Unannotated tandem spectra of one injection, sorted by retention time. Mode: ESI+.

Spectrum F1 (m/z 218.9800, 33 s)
m/z 84.9598 / 2 | 134.9989 / 3 | 153.0095 / 1 | 162.9938 / 3 | 172.9782 / 2 | 182.9615 / 1 | 190.9888 / 20 | 195.9734 / 1 | 200.9730 / 12 | 218.9838 / 100

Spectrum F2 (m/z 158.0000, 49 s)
m/z 78.9973 / 9 | 84.9599 / 16 | 97.0077 / 44 | 102.9704 / 4 | 106.9921 / 41 | 120.9810 / 2 | 125.0027 / 100 | 148.0188 / 3

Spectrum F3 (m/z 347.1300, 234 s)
m/z 107.0853 / 18 | 255.1376 / 16 | 284.1208 / 21 | 287.1320 / 16 | 289.1266 / 24 | 301.1463 / 22 | 312.1161 / 19 | 315.1337 / 17 | 329.1445 / 38 | 347.1278 / 100

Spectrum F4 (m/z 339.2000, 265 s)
m/z 127.0753 / 81 | 187.1120 / 61 | 215.1067 / 60 | 229.1221 / 65 | 257.1173 / 67 | 275.1281 / 92 | 293.1395 / 56 | 303.1230 / 64 | 303.1592 / 85 | 321.1357 / 100

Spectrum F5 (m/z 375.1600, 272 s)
m/z 95.0490 / 8 | 97.0645 / 7 | 201.0901 / 7 | 255.1378 / 7 | 283.1319 / 7 | 329.1360 / 8 | 340.1442 / 8 | 343.0912 / 10 | 357.1359 / 14 | 375.1561 / 100

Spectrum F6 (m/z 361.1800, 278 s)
m/z 129.0183 / 8 | 147.0808 / 4 | 183.1169 / 4 | 211.1128 / 5 | 297.1483 / 6 | 315.1621 / 5 | 326.1311 / 6 | 343.1166 / 6 | 343.1606 / 9 | 361.1811 / 100

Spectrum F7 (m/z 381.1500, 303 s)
m/z 229.1226 / 38 | 243.1386 / 42 | 257.1171 / 45 | 271.1331 / 50 | 299.1279 / 55 | 317.1390 / 69 | 345.1338 / 57 | 349.1326 / 38 | 363.1451 / 82 | 381.1543 / 100

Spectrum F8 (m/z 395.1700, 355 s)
m/z 157.1014 / 46 | 229.1223 / 47 | 271.1328 / 60 | 285.1484 / 67 | 313.1430 / 69 | 317.1388 / 51 | 331.1541 / 94 | 359.1458 / 67 | 377.1584 / 100 | 395.1737 / 88

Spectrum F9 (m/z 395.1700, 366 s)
m/z 157.1013 / 39 | 243.1381 / 43 | 271.1334 / 40 | 285.1485 / 39 | 313.1429 / 46 | 317.1387 / 40 | 331.1534 / 64 | 359.1485 / 49 | 377.1600 / 71 | 395.1679 / 100

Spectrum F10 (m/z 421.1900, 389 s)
m/z 107.0855 / 12 | 117.0548 / 14 | 157.1013 / 11 | 283.1346 / 13 | 297.1507 / 12 | 315.1604 / 11 | 357.1722 / 16 | 385.1616 / 13 | 403.1732 / 24 | 421.1867 / 100

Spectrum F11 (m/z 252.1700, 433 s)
m/z 75.0444 / 2 | 91.0544 / 2 | 103.0754 / 2 | 117.0547 / 33 | 121.0648 / 3 | 149.0599 / 100 | 179.0704 / 25 | 179.0909 / 3 | 220.1335 / 85 | 235.1543 / 3

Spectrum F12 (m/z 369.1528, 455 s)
m/z 81.0702 / 22 | 107.0855 / 25 | 109.1016 / 22 | 111.0440 / 20 | 119.0855 / 25 | 183.0635 / 26 | 273.1477 / 22 | 334.1718 / 22 | 352.1830 / 26 | 369.1553 / 100

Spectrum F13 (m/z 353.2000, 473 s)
m/z 107.0856 / 100 | 121.1014 / 62 | 123.0805 / 68 | 181.1225 / 91 | 199.1487 / 69 | 231.1750 / 66 | 277.1794 / 75 | 291.1949 / 84 | 318.1419 / 70 | 335.1857 / 99

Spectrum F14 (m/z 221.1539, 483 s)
m/z 119.0856 / 71 | 133.1014 / 50 | 147.1171 / 50 | 161.0599 / 50 | 161.0964 / 69 | 165.0914 / 53 | 175.1121 / 62 | 175.1483 / 51 | 193.1587 / 49 | 221.1517 / 100

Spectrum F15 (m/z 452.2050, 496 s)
m/z 99.0441 / 7 | 183.0572 / 5 | 187.0966 / 14 | 225.0679 / 5 | 239.0835 / 12 | 243.0784 / 5 | 285.0885 / 11 | 287.1044 / 5 | 329.1151 / 100 | 435.1780 / 5

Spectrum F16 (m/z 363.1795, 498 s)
m/z 95.0856 / 17 | 107.0857 / 17 | 119.0858 / 18 | 145.1016 / 15 | 157.1012 / 15 | 159.1167 / 18 | 299.1645 / 15 | 345.1694 / 21 | 345.2063 / 15 | 363.1781 / 100

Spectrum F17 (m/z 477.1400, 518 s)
m/z 254.0838 / 2 | 321.1312 / 2 | 336.0845 / 2 | 349.1263 / 50 | 377.1939 / 2 | 385.1028 / 6 | 405.1888 / 100 | 441.1653 / 13 | 477.1421 / 9

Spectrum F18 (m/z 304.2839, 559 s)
m/z 85.1012 / 3 | 88.0757 / 3 | 95.0857 / 4 | 100.0758 / 29 | 102.0914 / 16 | 118.0863 / 100 | 136.0970 / 4 | 256.2638 / 4 | 286.2522 / 3 | 286.2783 / 7

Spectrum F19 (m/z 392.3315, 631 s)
m/z 129.0182 / 17 | 157.0132 / 1 | 185.0809 / 16 | 259.1540 / 4 | 392.3314 / 100

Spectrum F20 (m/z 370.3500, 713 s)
m/z 324.3262 / 2 | 325.3294 / 20 | 370.3472 / 100

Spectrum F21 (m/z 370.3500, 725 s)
m/z 324.3269 / 2 | 325.3296 / 18 | 370.3471 / 100

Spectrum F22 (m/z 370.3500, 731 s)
m/z 324.3256 / 2 | 325.3295 / 20 | 370.3471 / 100

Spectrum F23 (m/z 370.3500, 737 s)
m/z 324.3268 / 2 | 325.3297 / 21 | 370.3471 / 100

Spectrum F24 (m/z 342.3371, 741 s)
m/z 118.0864 / 100 | 342.3390 / 96

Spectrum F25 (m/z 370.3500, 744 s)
m/z 324.3264 / 3 | 325.3297 / 22 | 370.3472 / 100

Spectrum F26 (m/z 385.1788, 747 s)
m/z 83.8768 / 2 | 324.3262 / 100 | 385.1786 / 68

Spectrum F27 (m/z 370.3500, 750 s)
m/z 324.3264 / 3 | 325.3298 / 23 | 370.3472 / 100

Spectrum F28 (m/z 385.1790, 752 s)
m/z 141.0406 / 2 | 324.3262 / 100 | 324.3868 / 3 | 357.8114 / 2 | 385.1791 / 67

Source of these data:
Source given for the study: environmental samples
Mass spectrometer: Q Exactive
Setting: coral reef, Moorea
Material: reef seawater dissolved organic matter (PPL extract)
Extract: solid-phase extraction (PPL)
Study: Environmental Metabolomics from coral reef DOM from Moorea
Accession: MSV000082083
